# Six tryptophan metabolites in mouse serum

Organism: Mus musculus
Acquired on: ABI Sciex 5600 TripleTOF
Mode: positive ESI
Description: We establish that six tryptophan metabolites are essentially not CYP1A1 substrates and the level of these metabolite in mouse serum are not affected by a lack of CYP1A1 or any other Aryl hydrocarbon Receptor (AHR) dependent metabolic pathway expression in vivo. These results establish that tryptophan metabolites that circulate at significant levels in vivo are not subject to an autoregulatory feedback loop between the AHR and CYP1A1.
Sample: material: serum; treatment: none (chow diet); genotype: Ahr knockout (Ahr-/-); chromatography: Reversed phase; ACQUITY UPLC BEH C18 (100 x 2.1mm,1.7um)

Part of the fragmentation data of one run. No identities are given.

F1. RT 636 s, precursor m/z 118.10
#1 89.9406	22
#2 76.9252	5
#3 75.9441	5
#4 72.9372	72
#5 71.9293	30
#6 59.9286	3
#7 59.0728	29
#8 58.0644	100
#9 56.9404	4
#10 55.9334	20

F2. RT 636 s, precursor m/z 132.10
#1 90.9372	28
#2 90.9030	41
#3 89.9378	21
#4 73.9376	36
#5 72.9352	100
#6 71.9330	12
#7 71.9256	9
#8 62.9286	56
#9 56.9319	11
#10 55.9338	14

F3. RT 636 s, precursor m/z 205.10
#1 149.0177	67
#2 146.0559	100
#3 123.0796	61
#4 121.0996	91
#5 119.0841	30
#6 115.0567	89

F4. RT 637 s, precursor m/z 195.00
#1 177.1230	35
#2 165.0659	45
#3 163.0750	100
#4 149.0608	42
#5 139.0455	31
#6 109.9952	36
#7 95.0543	8
#8 91.0513	25
#9 89.0608	8
#10 67.0550	36

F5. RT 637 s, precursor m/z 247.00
#1 229.1418	100
#2 229.0952	38
#3 229.0141	42
#4 219.1726	33
#5 171.0941	40
#6 160.9958	70
#7 158.9745	49
#8 137.9822	6
#9 125.0923	12
#10 112.9918	18

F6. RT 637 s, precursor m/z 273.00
#1 203.1476	73
#2 171.1034	100
#3 105.0671	52
#4 95.0860	75
#5 53.0398	37

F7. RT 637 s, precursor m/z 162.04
#1 133.0624	27
#2 132.0815	13
#3 120.0873	10
#4 116.0763	33
#5 116.0681	10
#6 73.0283	100
#7 70.0686	15

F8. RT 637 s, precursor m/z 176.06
#1 134.1040	100

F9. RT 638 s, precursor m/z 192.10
#1 136.1172	100

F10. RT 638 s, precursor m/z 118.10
#1 89.9357	6
#2 72.9371	14
#3 71.9271	7
#4 59.9268	2
#5 59.0739	19
#6 58.0644	100
#7 56.9397	10
#8 55.9322	12

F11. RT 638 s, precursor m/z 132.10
#1 73.9367	100
#2 72.9293	54
#3 62.9296	67

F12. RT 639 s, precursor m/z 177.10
#1 165.0202	83
#2 161.0225	50
#3 153.0222	100
#4 149.0276	26
#5 149.0193	52
#6 139.0057	85
#7 135.0071	34
#8 133.0339	24
#9 132.9910	28
#10 56.9637	30

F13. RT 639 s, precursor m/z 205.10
#1 129.0685	100

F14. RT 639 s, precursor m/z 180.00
#1 110.0602	100

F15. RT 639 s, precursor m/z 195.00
#1 177.0899	42
#2 163.0796	100
#3 152.0622	97
#4 135.1129	36

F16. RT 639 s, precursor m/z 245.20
#1 227.1821	56
#2 227.0611	60
#3 227.0183	80
#4 199.0234	75
#5 156.9794	100
#6 153.0595	26
#7 153.0173	39
#8 122.9720	64
#9 112.9869	25
#10 98.9743	24

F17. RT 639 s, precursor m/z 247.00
#1 229.1536	100
#2 229.1303	25
#3 229.0177	25
#4 229.0087	8
#5 201.1664	39
#6 186.9799	8
#7 158.9747	52
#8 133.1129	19
#9 114.9869	18
#10 112.9724	9

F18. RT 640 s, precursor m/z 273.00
#1 229.1245	75
#2 227.1103	100
#3 169.0754	43
#4 153.0874	82
#5 133.0976	86
#6 123.0756	18
#7 79.0548	44

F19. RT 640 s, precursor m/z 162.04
#1 116.0769	9
#2 116.0680	40
#3 73.0273	100
#4 70.0666	17
#5 70.0631	7

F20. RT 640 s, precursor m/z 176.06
#1 160.1073	100

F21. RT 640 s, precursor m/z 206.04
#1 73.0323	100

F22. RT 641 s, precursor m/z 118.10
#1 89.9387	11
#2 76.9324	8
#3 72.9368	63
#4 71.9304	28
#5 59.0730	29
#6 58.0650	100
#7 56.9430	6
#8 56.0459	4
#9 55.9330	8

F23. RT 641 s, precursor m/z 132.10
#1 117.0607	5
#2 113.9538	5
#3 90.9376	79
#4 90.9023	9
#5 86.0931	17
#6 73.9358	55
#7 72.9360	100
#8 71.9312	28
#9 62.9284	20
#10 55.9326	10

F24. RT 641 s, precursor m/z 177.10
#1 153.0266	99
#2 149.0219	77
#3 139.0062	100
#4 135.0167	32
#5 133.0369	40
#6 131.0881	32
#7 97.9663	44
#8 91.0533	29
#9 69.0694	29
#10 55.9346	37

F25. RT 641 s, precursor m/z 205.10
#1 149.0251	28
#2 146.0623	82
#3 145.1069	27
#4 121.0302	100
#5 118.0697	74
#6 91.0497	65

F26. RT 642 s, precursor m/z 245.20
#1 227.1848	65
#2 227.0638	32
#3 227.0191	75
#4 174.1310	28
#5 158.9985	26
#6 156.9800	100
#7 122.9681	44
#8 112.9889	50
#9 110.9712	22
#10 105.0654	21

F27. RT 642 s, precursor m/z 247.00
#1 229.1477	100
#2 229.0964	16
#3 229.0083	49
#4 201.1690	26
#5 175.1512	14
#6 160.9845	55
#7 158.9761	34
#8 142.9816	17
#9 131.0828	19
#10 107.0825	26

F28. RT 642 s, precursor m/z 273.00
#1 255.1577	70
#2 229.1338	100
#3 227.1163	25
#4 213.8230	16
#5 197.0744	62
#6 172.0950	58
#7 169.0779	14
#8 145.1000	40
#9 133.0980	13
#10 121.0970	48

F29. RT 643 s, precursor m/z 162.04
#1 146.1007	16
#2 119.0830	11
#3 116.0766	18
#4 116.0688	35
#5 73.0278	100
#6 70.0683	13
#7 57.9327	3

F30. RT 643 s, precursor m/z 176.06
#1 55.9318	100

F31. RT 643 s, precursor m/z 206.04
#1 77.0395	100
#2 73.0281	32

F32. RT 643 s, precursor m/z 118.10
#1 89.9466	5
#2 89.9380	15
#3 76.9332	11
#4 72.9368	73
#5 71.9285	26
#6 59.9305	6
#7 59.0725	31
#8 58.0651	100
#9 55.9335	26

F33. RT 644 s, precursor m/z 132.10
#1 114.9648	16
#2 103.9599	27
#3 90.9401	58
#4 90.9010	62
#5 89.9379	51
#6 73.9380	56
#7 72.9338	100
#8 71.9291	45
#9 62.9277	44
#10 55.9324	27

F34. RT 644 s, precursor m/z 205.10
#1 149.0165	13
#2 133.9127	50
#3 130.9272	25
#4 129.0692	12
#5 117.0706	58
#6 87.0449	100

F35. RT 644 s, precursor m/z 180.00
#1 120.9603	100

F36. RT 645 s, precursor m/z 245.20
#1 227.1866	100
#2 227.0925	12
#3 171.1159	11
#4 156.9776	31
#5 141.0714	10
#6 128.0648	19
#7 91.0551	24
#8 81.0761	30
#9 69.0678	18
#10 55.0533	6

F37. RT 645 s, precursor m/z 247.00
#1 229.1423	100
#2 229.0825	63
#3 201.1702	20
#4 201.1241	39
#5 171.0983	18
#6 145.0958	33
#7 117.0691	45
#8 115.0531	34
#9 81.0682	19
#10 79.0515	12

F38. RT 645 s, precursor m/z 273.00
#1 255.2140	38
#2 229.1414	100
#3 227.1297	18
#4 198.0849	33
#5 197.0700	25
#6 141.0019	14
#7 123.0801	7
#8 81.0711	27

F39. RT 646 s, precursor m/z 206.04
#1 67.0544	100

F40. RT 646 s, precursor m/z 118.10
#1 89.9402	26
#2 76.9303	8
#3 72.9363	85
#4 71.9296	29
#5 59.9302	2
#6 59.0719	22
#7 58.0647	100
#8 57.8903	9
#9 56.9406	4
#10 55.9342	23

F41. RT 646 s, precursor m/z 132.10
#1 103.9522	32
#2 90.9439	52
#3 90.9033	100
#4 89.9393	58
#5 73.9357	78
#6 72.9372	70
#7 72.9308	39
#8 71.9308	21
#9 62.9319	45
#10 61.9289	18

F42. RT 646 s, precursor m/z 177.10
#1 159.0773	34
#2 149.0227	100
#3 135.0818	10
#4 121.0304	18
#5 117.9367	32
#6 96.9639	43
#7 93.0311	12
#8 72.9359	32
#9 65.0392	10
#10 55.9373	23

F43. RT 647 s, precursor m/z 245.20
#1 227.1832	35
#2 209.1697	100
#3 131.0842	53
#4 129.0686	26
#5 110.9707	12

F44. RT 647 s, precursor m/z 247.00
#1 229.1525	100
#2 229.0917	100
#3 172.8640	33
#4 171.0958	8
#5 129.0726	7
#6 125.0938	14
#7 98.9755	13
#8 97.1041	25
#9 86.0953	18
#10 79.0511	6

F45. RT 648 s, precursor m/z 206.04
#1 149.0233	36
#2 73.0321	100

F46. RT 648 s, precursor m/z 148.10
#1 55.9322	100

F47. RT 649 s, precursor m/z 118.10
#1 98.9612	3
#2 89.9386	18
#3 76.9316	3
#4 72.9362	54
#5 71.9286	25
#6 59.9299	5
#7 59.0731	22
#8 58.0647	100
#9 57.9374	5
#10 55.9333	19

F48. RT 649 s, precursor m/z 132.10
#1 90.9410	100
#2 90.9023	29
#3 89.9426	14
#4 73.9381	36
#5 72.9324	52
#6 71.9297	26
#7 62.9343	24
#8 62.9271	18
#9 61.9292	35
#10 55.9345	28

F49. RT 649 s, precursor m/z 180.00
#1 162.0869	100
#2 80.0462	94

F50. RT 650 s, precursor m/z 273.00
#1 255.0457	45
#2 229.1296	100
#3 227.1135	14
#4 199.0826	60
#5 175.1133	50
#6 156.9836	47
#7 143.0870	68
#8 109.0591	10
#9 79.0526	34

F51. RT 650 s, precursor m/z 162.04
#1 146.0889	5
#2 116.0808	7
#3 116.0702	40
#4 73.0279	100
#5 72.0463	8
#6 70.0631	6

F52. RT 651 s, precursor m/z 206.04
#1 160.1098	100
#2 145.0865	48
#3 132.0895	30
#4 130.0688	90
#5 117.0707	29
#6 73.0291	34

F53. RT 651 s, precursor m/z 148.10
#1 102.0383	100

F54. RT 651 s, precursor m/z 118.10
#1 89.9398	18
#2 76.9311	6
#3 72.9364	53
#4 71.9287	29
#5 59.9302	5
#6 59.0727	25
#7 58.0651	100
#8 56.9408	2
#9 55.9332	12

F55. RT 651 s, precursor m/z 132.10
#1 103.9567	27
#2 90.9055	64
#3 89.9391	23
#4 86.0958	11
#5 73.9370	50
#6 72.9328	100
#7 71.9358	15
#8 71.9290	22
#9 62.9288	99
#10 55.9351	17

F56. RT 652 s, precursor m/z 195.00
#1 163.0816	52
#2 149.1295	49
#3 121.0593	100
#4 121.0256	56
#5 117.0714	33
#6 95.0500	79
#7 81.0688	82
#8 79.0510	27
#9 67.0533	59
#10 55.0549	37

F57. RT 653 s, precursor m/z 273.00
#1 227.1213	100
#2 199.1207	96
#3 129.0749	75
#4 119.0857	27
#5 83.0492	30
#6 81.0724	60
#7 79.0541	29

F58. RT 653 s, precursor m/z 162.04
#1 144.0609	26
#2 116.0701	47
#3 73.0282	100
#4 70.0645	20

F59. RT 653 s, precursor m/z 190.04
#1 148.8987	100

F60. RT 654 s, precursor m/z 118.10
#1 89.9404	19
#2 76.9318	7
#3 72.9369	74
#4 71.9297	33
#5 59.9295	3
#6 59.0729	27
#7 58.0654	100
#8 56.9411	5
#9 55.9337	23
